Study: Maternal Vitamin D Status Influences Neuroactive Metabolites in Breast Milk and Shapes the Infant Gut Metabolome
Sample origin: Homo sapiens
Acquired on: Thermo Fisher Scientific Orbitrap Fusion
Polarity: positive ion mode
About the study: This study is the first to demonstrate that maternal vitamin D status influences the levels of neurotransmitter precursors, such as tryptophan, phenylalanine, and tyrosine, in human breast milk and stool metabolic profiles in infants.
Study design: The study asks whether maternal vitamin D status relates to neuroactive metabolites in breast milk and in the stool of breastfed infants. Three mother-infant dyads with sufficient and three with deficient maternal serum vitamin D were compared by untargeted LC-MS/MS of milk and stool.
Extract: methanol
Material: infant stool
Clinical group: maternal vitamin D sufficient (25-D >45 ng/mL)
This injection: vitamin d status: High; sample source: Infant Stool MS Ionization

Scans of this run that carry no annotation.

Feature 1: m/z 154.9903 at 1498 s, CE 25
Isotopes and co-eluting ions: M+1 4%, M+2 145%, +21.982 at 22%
|Mass|Rel. Int.|
|:-:|:-:|
|54.0270|117|
|72.9372|347|
|90.0009|200|
|90.9477|351|
|91.0007|198|
|112.9668|169|
|113.9637|999|
|114.0913|916|
|122.9802|113|
|124.0980|114|
|131.9738|264|
|150.8778|113|
|150.9284|191|
|150.9346|249|

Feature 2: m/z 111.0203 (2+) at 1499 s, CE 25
|Mass|Rel. Int.|
|:-:|:-:|
|62.6268|67|
|69.0448|653|
|77.9988|234|
|87.0041|962|
|88.0043|999|
|88.5032|235|
|89.5067|130|
|96.0095|84|
|97.0096|258|
|98.5120|287|
|99.5121|412|
|113.9636|773|
|115.9640|457|
|116.9718|97|
|131.9741|290|
|133.9747|149|
|150.9388|85|
|202.0777|165|

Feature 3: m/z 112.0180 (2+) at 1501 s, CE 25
|Mass|Rel. Int.|
|:-:|:-:|
|88.5032|543|
|97.0096|999|
|98.0073|448|
|99.5121|506|
|100.0112|586|
|100.5097|272|
|106.0146|202|
|108.5175|895|
|109.5151|563|
|112.0177|238|
|115.9641|664|
|117.9594|312|
|133.9745|361|
|134.9725|312|
|135.9700|370|
|152.4246|199|
|173.5435|278|
|202.0777|432|

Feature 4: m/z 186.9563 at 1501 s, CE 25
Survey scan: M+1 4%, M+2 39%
|Mass|Rel. Int.|
|:-:|:-:|
|55.9309|993|
|68.8927|998|
|87.0008|999|

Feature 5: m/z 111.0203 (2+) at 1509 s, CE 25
|Mass|Rel. Int.|
|:-:|:-:|
|69.0448|683|
|77.9988|318|
|87.0041|999|
|88.0043|793|
|88.5032|255|
|88.5059|73|
|89.5069|81|
|97.0096|178|
|98.5120|310|
|99.5122|442|
|100.0111|90|
|113.9636|658|
|115.9639|370|
|116.9721|83|
|131.9742|252|
|133.9746|118|
|173.5481|80|
|202.0777|160|

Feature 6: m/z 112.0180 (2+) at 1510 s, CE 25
|Mass|Rel. Int.|
|:-:|:-:|
|88.0043|999|
|88.5032|701|
|88.5060|209|
|89.0020|882|
|97.0098|281|
|98.0070|419|
|98.0569|205|
|99.5121|540|
|100.5100|351|
|115.9640|590|
|116.9718|186|
|117.9595|329|
|131.6893|159|
|133.9743|199|
|150.9368|177|
|150.9586|169|
|173.5433|166|
|202.0777|331|

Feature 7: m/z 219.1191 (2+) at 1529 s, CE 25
|Mass|Rel. Int.|
|:-:|:-:|
|85.2067|240|
|89.2466|256|
|96.3890|267|
|102.9172|226|
|109.2651|251|
|126.6627|238|
|143.2098|228|
|151.5595|230|
|152.0393|229|
|173.5471|999|
|193.9703|235|
|194.7009|253|
|202.0777|692|
|293.5245|272|
|403.9144|263|
|405.5364|251|

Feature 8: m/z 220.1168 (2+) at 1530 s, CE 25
|Mass|Rel. Int.|
|:-:|:-:|
|71.9085|370|
|100.1483|339|
|107.4832|350|
|113.2567|385|
|150.6947|351|
|164.1566|346|
|166.0466|301|
|166.3690|360|
|173.5437|886|
|202.0777|999|
|228.6780|376|
|279.4636|376|
|288.3575|390|
|289.9825|317|
|303.9691|320|
|308.9585|326|
|362.7172|363|

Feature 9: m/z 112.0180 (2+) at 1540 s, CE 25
|Mass|Rel. Int.|
|:-:|:-:|
|79.4980|255|
|88.0042|999|
|88.5033|558|
|89.0020|770|
|97.0094|478|
|98.0073|164|
|99.5121|338|
|100.5100|470|
|115.9640|450|
|116.9618|167|
|116.9721|164|
|117.9596|270|
|133.9744|191|
|135.9697|193|
|150.9318|253|
|150.9379|185|
|173.5472|173|
|202.0777|381|

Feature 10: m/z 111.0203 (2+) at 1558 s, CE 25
|Mass|Rel. Int.|
|:-:|:-:|
|69.0448|999|
|87.0040|372|
|96.0093|345|
|97.0095|715|
|98.5120|475|
|99.5123|296|
|100.0111|240|
|106.0148|213|
|108.5175|582|
|111.0203|226|
|113.9636|492|
|115.9639|312|
|131.9742|372|
|133.9748|216|
|154.9904|223|
|156.9909|133|
|173.5446|154|
|202.0777|237|

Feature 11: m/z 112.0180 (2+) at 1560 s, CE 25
|Mass|Rel. Int.|
|:-:|:-:|
|64.9726|139|
|79.4980|284|
|88.0043|999|
|88.5032|596|
|89.0020|678|
|97.0095|329|
|98.0072|261|
|99.5122|370|
|100.0110|160|
|100.5098|333|
|115.9640|492|
|116.9620|197|
|117.9594|186|
|133.9749|176|
|134.9723|160|
|150.9298|141|
|202.0777|320|
|208.8512|140|

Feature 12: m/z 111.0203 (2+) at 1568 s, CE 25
|Mass|Rel. Int.|
|:-:|:-:|
|69.0448|999|
|77.9988|299|
|78.9991|115|
|87.0041|692|
|88.0043|933|
|88.5032|392|
|97.0095|397|
|98.5119|229|
|99.5123|475|
|100.0111|93|
|111.0201|94|
|113.9636|549|
|115.9640|493|
|116.9719|140|
|131.9742|222|
|133.9747|190|
|173.5446|269|
|202.0777|243|

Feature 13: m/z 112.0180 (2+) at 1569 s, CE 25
|Mass|Rel. Int.|
|:-:|:-:|
|76.2050|166|
|88.0043|815|
|88.5032|797|
|89.0020|999|
|97.0096|384|
|98.0074|208|
|99.5121|473|
|100.5098|272|
|107.7075|166|
|115.9639|611|
|116.9620|315|
|116.9718|220|
|117.9593|480|
|133.9747|201|
|139.6514|180|
|150.9312|208|
|150.9385|244|
|202.0777|411|

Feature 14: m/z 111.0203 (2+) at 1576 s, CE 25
|Mass|Rel. Int.|
|:-:|:-:|
|69.0448|999|
|87.0041|354|
|88.5033|154|
|96.0093|214|
|97.0095|566|
|98.5120|567|
|99.5122|217|
|100.0111|187|
|106.0147|160|
|108.5175|596|
|111.0201|296|
|113.9636|407|
|115.9639|360|
|131.9743|287|
|133.9744|117|
|154.9902|128|
|173.5439|152|
|202.0777|222|

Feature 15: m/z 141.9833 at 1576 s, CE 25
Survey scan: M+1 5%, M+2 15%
|Mass|Rel. Int.|
|:-:|:-:|
|62.9644|280|
|100.0756|999|
|100.1123|354|
|101.0596|694|
|118.9430|268|
|118.9671|956|

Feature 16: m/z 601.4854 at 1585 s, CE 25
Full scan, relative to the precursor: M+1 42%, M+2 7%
|Mass|Rel. Int.|
|:-:|:-:|
|197.0117|75|
|198.9914|33|
|202.0777|45|
|213.0066|119|
|214.9859|110|
|229.0015|395|
|230.9813|31|
|232.9966|85|
|238.0016|38|
|247.0122|113|
|248.0115|35|
|252.0177|100|
|267.0897|68|
|281.1053|81|
|283.0842|50|
|297.1010|41|
|299.0802|36|
|601.4861|999|

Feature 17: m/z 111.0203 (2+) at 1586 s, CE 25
|Mass|Rel. Int.|
|:-:|:-:|
|69.0448|999|
|87.0041|325|
|88.5032|120|
|96.0095|130|
|97.0095|478|
|98.5120|511|
|99.5121|220|
|100.0110|222|
|106.0148|109|
|108.5175|741|
|111.0202|304|
|113.9635|265|
|115.9639|333|
|131.9742|301|
|133.9749|165|
|154.9903|183|
|173.5475|106|
|202.0777|202|

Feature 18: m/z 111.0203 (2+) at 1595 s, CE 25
|Mass|Rel. Int.|
|:-:|:-:|
|69.0448|999|
|87.0041|284|
|88.5031|85|
|96.0093|182|
|97.0095|461|
|98.5120|257|
|99.5120|207|
|100.0111|239|
|106.0149|146|
|108.5175|401|
|111.0202|231|
|113.9636|229|
|115.9639|248|
|131.9741|166|
|133.9746|180|
|154.9901|105|
|173.5441|258|
|202.0777|157|

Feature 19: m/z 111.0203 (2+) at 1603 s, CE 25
|Mass|Rel. Int.|
|:-:|:-:|
|69.0447|999|
|87.0040|233|
|96.0093|149|
|97.0095|521|
|98.5120|247|
|99.5125|135|
|100.0111|82|
|106.0149|163|
|108.5174|368|
|111.0201|190|
|113.9636|201|
|115.9641|219|
|116.9717|139|
|131.9742|111|
|133.9747|156|
|156.9907|104|
|173.5435|182|
|202.0777|182|

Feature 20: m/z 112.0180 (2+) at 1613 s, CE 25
|Mass|Rel. Int.|
|:-:|:-:|
|73.9255|152|
|88.0043|999|
|88.5033|366|
|89.0020|717|
|97.0096|235|
|98.0072|300|
|99.5123|406|
|100.0114|302|
|100.5100|175|
|115.9641|220|
|116.9621|233|
|117.9594|214|
|119.2786|190|
|133.9745|225|
|134.9008|149|
|141.7895|148|
|173.5462|288|
|202.0777|386|

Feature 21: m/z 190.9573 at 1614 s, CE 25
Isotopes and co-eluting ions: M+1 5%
|Mass|Rel. Int.|
|:-:|:-:|
|59.0492|96|
|106.9045|32|
|108.9042|999|
|149.0233|58|
|149.9306|400|
|167.0558|33|
|167.9412|77|
|190.9573|79|

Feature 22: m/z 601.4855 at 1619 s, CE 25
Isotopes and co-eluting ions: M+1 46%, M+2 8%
|Mass|Rel. Int.|
|:-:|:-:|
|197.0115|274|
|198.9909|91|
|202.0777|168|
|213.0067|421|
|214.9857|320|
|229.0014|999|
|231.0172|87|
|232.9966|250|
|236.0231|110|
|247.0120|395|
|252.0176|320|
|267.0901|218|
|281.1058|477|
|283.0851|234|
|297.1007|166|
|299.0801|148|
|306.1005|97|
|435.2792|82|

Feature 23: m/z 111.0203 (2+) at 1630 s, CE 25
|Mass|Rel. Int.|
|:-:|:-:|
|57.6335|57|
|69.0448|999|
|87.0040|177|
|88.5033|162|
|96.0094|91|
|97.0095|348|
|98.5120|136|
|99.5122|184|
|108.5175|273|
|111.0203|226|
|113.9637|149|
|115.9641|187|
|131.9742|80|
|133.9748|99|
|134.9724|60|
|152.0850|59|
|173.5473|63|
|202.0777|157|

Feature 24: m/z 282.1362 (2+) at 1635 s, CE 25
|Mass|Rel. Int.|
|:-:|:-:|
|173.5466|56|
|222.1151|130|
|222.6179|77|
|229.1230|79|
|231.1205|107|
|233.6113|67|
|241.1231|530|
|241.6247|238|
|242.1302|118|
|243.1205|223|
|243.6221|124|
|250.1285|58|
|252.1259|999|
|252.6275|495|
|253.1287|56|
|264.1259|294|
|264.6273|192|
|282.1364|215|

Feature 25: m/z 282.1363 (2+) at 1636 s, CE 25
|Mass|Rel. Int.|
|:-:|:-:|
|222.1152|120|
|222.6177|69|
|229.1230|104|
|229.6251|41|
|231.1205|112|
|233.6111|50|
|241.1231|476|
|241.6247|154|
|242.1301|117|
|243.1206|210|
|243.6222|61|
|250.1285|53|
|252.1258|999|
|252.6275|292|
|253.1287|61|
|264.1259|259|
|264.6274|91|
|282.1364|218|

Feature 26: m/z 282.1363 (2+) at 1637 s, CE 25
|Mass|Rel. Int.|
|:-:|:-:|
|222.1151|160|
|222.6175|137|
|229.1231|111|
|229.6247|84|
|231.1208|87|
|231.6218|83|
|241.1232|420|
|241.6247|356|
|242.1295|148|
|243.1205|206|
|243.6222|162|
|250.1281|75|
|252.1259|999|
|252.6274|821|
|253.1285|104|
|264.1258|187|
|264.6276|268|
|282.1365|95|

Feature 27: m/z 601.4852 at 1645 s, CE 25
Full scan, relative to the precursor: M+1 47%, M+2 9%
|Mass|Rel. Int.|
|:-:|:-:|
|197.0115|203|
|198.9912|95|
|202.0777|110|
|213.0067|329|
|214.9859|272|
|229.0016|999|
|230.0017|111|
|232.9964|172|
|236.0226|114|
|238.0019|127|
|247.0122|349|
|252.0176|255|
|267.0901|215|
|281.1056|277|
|282.1046|62|
|283.0851|153|
|297.1004|155|
|299.0797|93|

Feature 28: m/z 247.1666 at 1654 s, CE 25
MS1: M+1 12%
|Mass|Rel. Int.|
|:-:|:-:|
|124.0868|999|
|148.0865|41|
|202.0777|110|
|247.1671|54|

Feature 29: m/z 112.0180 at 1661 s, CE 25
|Mass|Rel. Int.|
|:-:|:-:|
|67.0141|357|
|72.8953|407|
|97.0095|999|
|98.0071|522|
|100.0113|554|
|112.0181|395|

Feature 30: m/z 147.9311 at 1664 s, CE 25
|Mass|Rel. Int.|
|:-:|:-:|
|64.9273|447|
|123.9642|999|

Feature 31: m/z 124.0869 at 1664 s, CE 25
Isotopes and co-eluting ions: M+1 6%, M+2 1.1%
|Mass|Rel. Int.|
|:-:|:-:|
|83.0603|29|
|124.0868|999|

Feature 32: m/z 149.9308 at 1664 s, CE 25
|Mass|Rel. Int.|
|:-:|:-:|
|53.9267|999|
|69.3486|880|
|72.4943|772|
|80.1431|789|
|102.0266|853|
|115.1845|902|

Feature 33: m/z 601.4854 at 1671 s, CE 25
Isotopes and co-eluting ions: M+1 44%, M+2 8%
|Mass|Rel. Int.|
|:-:|:-:|
|197.0116|193|
|198.9908|121|
|213.0066|331|
|214.0065|105|
|214.9858|278|
|229.0014|999|
|230.0017|197|
|232.9965|192|
|236.0223|109|
|238.0018|124|
|247.0121|324|
|248.9912|90|
|252.0175|249|
|267.0900|146|
|281.1055|140|
|283.0848|105|
|297.1004|96|
|601.4855|707|

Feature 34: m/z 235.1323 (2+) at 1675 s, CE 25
|Mass|Rel. Int.|
|:-:|:-:|
|68.9034|311|
|71.2165|262|
|110.6595|294|
|112.0444|293|
|117.3954|284|
|167.3418|337|
|173.5463|619|
|187.4467|321|
|194.9434|313|
|197.2912|361|
|202.0777|999|
|214.6548|323|
|244.3266|324|
|246.9579|336|
|347.5616|318|
|354.2326|280|
|362.0196|291|
|370.3602|325|

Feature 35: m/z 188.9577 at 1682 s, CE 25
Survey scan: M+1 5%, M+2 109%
|Mass|Rel. Int.|
|:-:|:-:|
|106.9045|999|
|147.9310|423|
|165.9417|122|
|188.9574|85|

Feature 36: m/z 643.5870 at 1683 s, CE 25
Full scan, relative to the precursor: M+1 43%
|Mass|Rel. Int.|
|:-:|:-:|
|213.0069|31|
|229.0014|77|
|230.0015|31|
|281.1056|33|
|601.4861|500|
|602.4882|999|
|603.4873|411|
|643.5881|74|

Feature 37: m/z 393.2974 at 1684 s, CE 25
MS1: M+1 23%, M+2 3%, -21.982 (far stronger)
|Mass|Rel. Int.|
|:-:|:-:|
|86.0965|30|
|132.1023|39|
|149.0232|50|
|202.0777|83|
|237.2656|28|
|310.0156|38|
|393.2971|999|

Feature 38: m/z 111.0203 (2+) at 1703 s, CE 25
|Mass|Rel. Int.|
|:-:|:-:|
|53.9327|72|
|57.3578|84|
|61.7214|71|
|64.3268|63|
|69.0448|999|
|88.5033|100|
|97.0095|274|
|108.5174|131|
|111.0201|126|
|115.9638|73|
|123.2432|64|
|123.3718|64|
|173.5439|133|
|202.0777|198|
|214.8994|71|
|222.4798|69|

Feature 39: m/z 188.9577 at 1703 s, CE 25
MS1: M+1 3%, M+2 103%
|Mass|Rel. Int.|
|:-:|:-:|
|106.9045|999|
|147.9310|542|
|150.9375|39|
|165.9416|103|

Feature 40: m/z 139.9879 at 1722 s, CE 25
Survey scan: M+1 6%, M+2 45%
|Mass|Rel. Int.|
|:-:|:-:|
|57.9251|613|
|65.6960|699|
|68.9824|634|
|79.3178|644|
|89.6275|598|
|116.9715|999|

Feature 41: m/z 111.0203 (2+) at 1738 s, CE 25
|Mass|Rel. Int.|
|:-:|:-:|
|54.8859|104|
|56.5643|106|
|65.1480|110|
|69.0448|999|
|70.9794|107|
|88.0043|302|
|99.5122|211|
|115.9641|132|
|116.2647|122|
|122.2881|133|
|125.5207|125|
|125.7210|99|
|150.9341|226|
|150.9406|120|
|173.5433|112|
|184.5006|118|
|191.5932|117|
|202.0777|327|

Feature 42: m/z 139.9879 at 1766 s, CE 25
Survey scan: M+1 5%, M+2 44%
|Mass|Rel. Int.|
|:-:|:-:|
|58.3935|862|
|81.7344|787|
|83.9763|801|
|103.8414|855|
|111.8643|908|
|119.5348|960|
|122.2877|963|
|125.5637|999|

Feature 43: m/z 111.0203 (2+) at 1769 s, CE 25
|Mass|Rel. Int.|
|:-:|:-:|
|57.6302|122|
|69.0448|999|
|77.4611|106|
|94.5771|112|
|97.0098|143|
|107.8202|107|
|108.5173|155|
|113.2986|136|
|114.9879|122|
|121.8274|111|
|123.9121|109|
|133.0867|109|
|137.1328|128|
|173.5429|203|
|181.7628|131|
|202.0777|345|

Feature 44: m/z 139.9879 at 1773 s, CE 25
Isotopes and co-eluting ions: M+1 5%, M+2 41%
|Mass|Rel. Int.|
|:-:|:-:|
|86.0463|378|
|98.0380|426|
|111.8853|413|
|116.9720|999|

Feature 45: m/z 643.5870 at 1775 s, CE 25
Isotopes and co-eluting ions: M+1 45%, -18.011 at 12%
|Mass|Rel. Int.|
|:-:|:-:|
|93.8788|222|
|131.9316|229|
|133.0808|222|
|171.0138|799|
|202.0777|666|
|213.0070|382|
|214.9863|290|
|229.0018|999|
|230.0032|356|
|232.9966|402|
|247.0126|330|
|262.0288|227|
|279.2225|235|
|281.1058|320|
|322.2341|213|

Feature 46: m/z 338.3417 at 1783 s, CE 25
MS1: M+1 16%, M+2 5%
|Mass|Rel. Int.|
|:-:|:-:|
|132.1403|325|
|153.8051|349|
|202.0777|999|
|272.8465|311|

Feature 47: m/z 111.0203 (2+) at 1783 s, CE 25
|Mass|Rel. Int.|
|:-:|:-:|
|53.1359|116|
|54.8206|113|
|60.7788|96|
|67.8498|95|
|69.0448|999|
|86.0822|94|
|88.0042|164|
|97.0094|121|
|99.5121|159|
|115.9639|138|
|140.6634|94|
|150.9328|199|
|160.9860|104|
|173.5460|137|
|202.0777|278|

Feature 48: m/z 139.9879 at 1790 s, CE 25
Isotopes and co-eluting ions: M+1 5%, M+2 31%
|Mass|Rel. Int.|
|:-:|:-:|
|55.1661|873|
|73.7701|896|
|85.2126|991|
|92.2974|892|
|116.9721|999|

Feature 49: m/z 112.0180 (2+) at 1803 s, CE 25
|Mass|Rel. Int.|
|:-:|:-:|
|63.3022|265|
|67.7423|275|
|88.0043|999|
|88.5031|327|
|89.0019|428|
|99.5125|425|
|150.9324|517|
|150.9390|316|
|173.5446|295|
|202.0777|705|
|206.9038|282|

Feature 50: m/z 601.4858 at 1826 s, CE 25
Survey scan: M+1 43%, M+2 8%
|Mass|Rel. Int.|
|:-:|:-:|
|197.0115|88|
|198.9911|41|
|213.0066|136|
|214.9858|120|
|229.0014|384|
|230.0018|41|
|232.9965|81|
|236.0224|33|
|238.0018|46|
|247.0120|110|
|248.9915|28|
|252.0175|96|
|267.0897|43|
|281.1054|35|
|283.0851|48|
|297.1006|28|
|299.0799|26|
|601.4854|999|

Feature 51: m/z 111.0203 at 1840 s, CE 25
|Mass|Rel. Int.|
|:-:|:-:|
|57.5371|233|
|66.9297|211|
|69.0448|999|
|83.5893|199|
|96.5789|211|
|99.1612|230|
|99.8753|261|
|108.5178|303|

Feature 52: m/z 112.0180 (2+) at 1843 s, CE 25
|Mass|Rel. Int.|
|:-:|:-:|
|60.4867|227|
|63.2971|239|
|67.8165|227|
|70.2905|270|
|93.2187|259|
|97.0096|357|
|98.0070|334|
|108.5179|397|
|117.1051|259|
|125.2994|322|
|173.5420|999|
|200.0210|264|
|202.0777|742|

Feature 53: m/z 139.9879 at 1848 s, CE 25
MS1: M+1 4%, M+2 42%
|Mass|Rel. Int.|
|:-:|:-:|
|53.2613|302|
|55.7082|257|
|58.3983|259|
|58.7080|271|
|61.5688|270|
|73.1122|287|
|77.1244|265|
|86.8704|285|
|88.8473|294|
|95.1444|272|
|99.6807|323|
|101.4411|268|
|110.5217|305|
|116.9718|999|
|126.7770|260|
|139.9878|387|

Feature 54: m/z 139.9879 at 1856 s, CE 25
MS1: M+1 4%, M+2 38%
|Mass|Rel. Int.|
|:-:|:-:|
|67.8451|900|
|71.8079|807|
|84.6436|901|
|88.2559|762|
|98.4885|856|
|105.2954|877|
|116.7043|792|
|116.9717|999|

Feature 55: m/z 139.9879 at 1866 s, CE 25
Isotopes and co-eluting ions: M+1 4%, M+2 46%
|Mass|Rel. Int.|
|:-:|:-:|
|56.8759|237|
|58.5384|223|
|62.4145|256|
|73.9312|264|
|99.5736|282|
|101.2837|281|
|107.8057|231|
|116.9717|999|
|139.9878|350|

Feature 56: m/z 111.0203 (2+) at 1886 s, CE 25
|Mass|Rel. Int.|
|:-:|:-:|
|68.5484|149|
|69.0448|999|
|81.1078|143|
|83.7376|172|
|88.0044|430|
|89.5305|156|
|97.0095|200|
|99.5122|400|
|101.5409|150|
|104.3387|178|
|115.9641|294|
|150.9311|383|
|150.9394|252|
|173.5441|280|
|194.6021|155|
|195.8234|150|
|199.4323|175|
|202.0777|400|

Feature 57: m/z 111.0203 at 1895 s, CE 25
|Mass|Rel. Int.|
|:-:|:-:|
|69.0448|999|
|86.3271|92|
|92.1735|96|
|97.0096|192|
|99.5121|146|
|108.5175|130|

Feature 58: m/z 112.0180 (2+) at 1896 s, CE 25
|Mass|Rel. Int.|
|:-:|:-:|
|53.8373|352|
|56.0611|352|
|64.5282|358|
|88.0043|668|
|88.5033|642|
|89.0021|725|
|97.0095|491|
|99.5122|741|
|115.9641|536|
|150.9037|366|
|150.9114|361|
|150.9273|495|
|150.9352|708|
|150.9432|350|
|150.9514|321|
|150.9671|443|
|202.0777|999|
|219.2999|365|

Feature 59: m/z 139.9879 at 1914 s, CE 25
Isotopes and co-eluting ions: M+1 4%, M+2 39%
|Mass|Rel. Int.|
|:-:|:-:|
|51.0979|219|
|58.6719|236|
|60.4461|230|
|61.7422|244|
|62.5748|274|
|62.9001|221|
|64.0690|227|
|111.5616|250|
|116.9718|999|

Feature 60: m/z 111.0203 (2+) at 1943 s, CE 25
|Mass|Rel. Int.|
|:-:|:-:|
|59.7511|122|
|69.0448|999|
|84.8452|131|
|97.0095|298|
|100.0111|221|
|105.9765|145|
|111.0204|152|
|115.9642|142|
|118.4615|145|
|130.3446|134|
|156.9904|136|
|164.4445|124|
|170.1962|129|
|173.5416|210|
|173.5489|145|
|181.0584|123|
|201.0703|160|
|202.0777|330|

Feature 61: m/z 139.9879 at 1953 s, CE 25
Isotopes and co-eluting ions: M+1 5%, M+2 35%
|Mass|Rel. Int.|
|:-:|:-:|
|64.0900|421|
|86.0200|407|
|92.0192|421|
|94.8831|470|
|116.9719|999|
|139.9882|579|

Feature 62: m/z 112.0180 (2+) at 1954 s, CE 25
|Mass|Rel. Int.|
|:-:|:-:|
|54.3332|356|
|58.0450|464|
|68.8545|362|
|74.8538|342|
|85.3483|351|
|88.5035|381|
|98.0070|428|
|99.2396|383|
|100.0112|443|
|104.9311|362|
|119.7105|388|
|146.7081|333|
|151.5524|367|
|154.2165|378|
|173.5456|793|
|202.0777|999|
|217.9807|377|

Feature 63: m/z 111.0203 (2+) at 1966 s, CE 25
|Mass|Rel. Int.|
|:-:|:-:|
|57.1840|106|
|57.2489|126|
|63.0697|105|
|69.0448|999|
|83.0359|110|
|94.6656|124|
|97.0096|243|
|99.5123|144|
|108.5174|153|
|108.7864|133|
|108.9692|114|
|115.7006|113|
|115.9642|197|
|132.9403|110|
|133.7650|103|
|160.1974|107|
|173.5430|162|
|202.0777|332|

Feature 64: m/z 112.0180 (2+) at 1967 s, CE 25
|Mass|Rel. Int.|
|:-:|:-:|
|53.9192|390|
|56.2298|346|
|66.3516|354|
|70.5052|339|
|72.4185|347|
|75.9325|490|
|77.5703|344|
|79.8472|381|
|86.4715|332|
|87.9530|423|
|94.4715|350|
|97.0094|651|
|148.4391|367|
|173.5435|482|
|202.0777|999|
|208.3669|390|

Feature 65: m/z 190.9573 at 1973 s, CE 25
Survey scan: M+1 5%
|Mass|Rel. Int.|
|:-:|:-:|
|91.9523|34|
|108.9042|999|
|135.9868|33|
|149.9307|394|
|166.9543|35|
|167.9415|95|
|184.2165|32|
|190.9576|58|

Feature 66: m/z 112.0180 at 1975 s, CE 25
|Mass|Rel. Int.|
|:-:|:-:|
|55.7517|534|
|57.6901|512|
|59.3540|535|
|64.0421|552|
|66.6467|538|
|69.0130|558|
|76.8002|580|
|79.3532|554|
|81.1954|634|
|86.3020|534|
|90.2943|583|
|91.1128|619|
|108.5175|999|

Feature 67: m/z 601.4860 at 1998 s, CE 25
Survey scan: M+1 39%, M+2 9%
|Mass|Rel. Int.|
|:-:|:-:|
|197.0117|230|
|198.9910|108|
|202.0777|77|
|213.0066|336|
|214.9859|328|
|229.0015|999|
|230.0024|96|
|232.9964|190|
|236.0224|66|
|238.0018|93|
|247.0121|244|
|248.9920|64|
|252.0177|208|
|267.0900|194|
|281.1055|148|
|283.0848|90|
|297.1010|79|
|299.0803|85|

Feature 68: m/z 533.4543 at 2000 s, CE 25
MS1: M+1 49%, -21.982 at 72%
|Mass|Rel. Int.|
|:-:|:-:|
|74.8942|40|
|172.2158|31|
|185.0996|32|
|202.0777|96|
|420.1750|35|
|533.4553|999|

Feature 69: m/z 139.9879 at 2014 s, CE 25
|Mass|Rel. Int.|
|:-:|:-:|
|58.7400|794|
|60.6749|687|
|73.8195|774|
|99.4555|813|
|110.1881|696|
|113.2475|742|
|114.5685|730|
|116.9718|999|
|130.5519|730|
|136.0506|703|

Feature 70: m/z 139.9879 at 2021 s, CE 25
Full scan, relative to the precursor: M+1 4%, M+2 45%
|Mass|Rel. Int.|
|:-:|:-:|
|63.4730|815|
|67.2197|878|
|71.7973|999|
|78.0109|839|
|79.1824|906|
|117.5430|759|

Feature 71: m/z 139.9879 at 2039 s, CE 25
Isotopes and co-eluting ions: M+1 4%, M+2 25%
|Mass|Rel. Int.|
|:-:|:-:|
|52.2617|610|
|77.5249|546|
|80.1544|546|
|81.4096|620|
|83.4869|480|
|84.8517|481|
|104.3864|492|
|116.9717|999|
|120.3492|561|

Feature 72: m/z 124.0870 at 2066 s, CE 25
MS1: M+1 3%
|Mass|Rel. Int.|
|:-:|:-:|
|56.2277|156|
|78.9698|192|
|100.2832|143|
|100.4127|162|
|103.7698|160|
|113.7394|162|
|124.0869|999|

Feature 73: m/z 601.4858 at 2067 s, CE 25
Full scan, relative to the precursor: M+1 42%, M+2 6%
|Mass|Rel. Int.|
|:-:|:-:|
|84.0433|222|
|118.1589|193|
|145.8856|222|
|202.0777|677|
|213.0065|337|
|224.2066|261|
|229.0014|999|
|247.0116|425|
|281.1059|644|
|283.0860|304|
|297.0998|351|
|299.0797|208|
|327.8056|245|
|434.1490|207|

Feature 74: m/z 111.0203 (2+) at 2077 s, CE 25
|Mass|Rel. Int.|
|:-:|:-:|
|58.3332|118|
|69.0450|249|
|75.5937|129|
|88.0043|999|
|97.0095|322|
|99.5121|351|
|100.7789|120|
|107.5947|137|
|115.9641|447|
|116.7738|121|
|116.9721|124|
|117.9338|125|
|133.9746|143|
|135.3739|148|
|173.5479|395|
|202.0777|408|
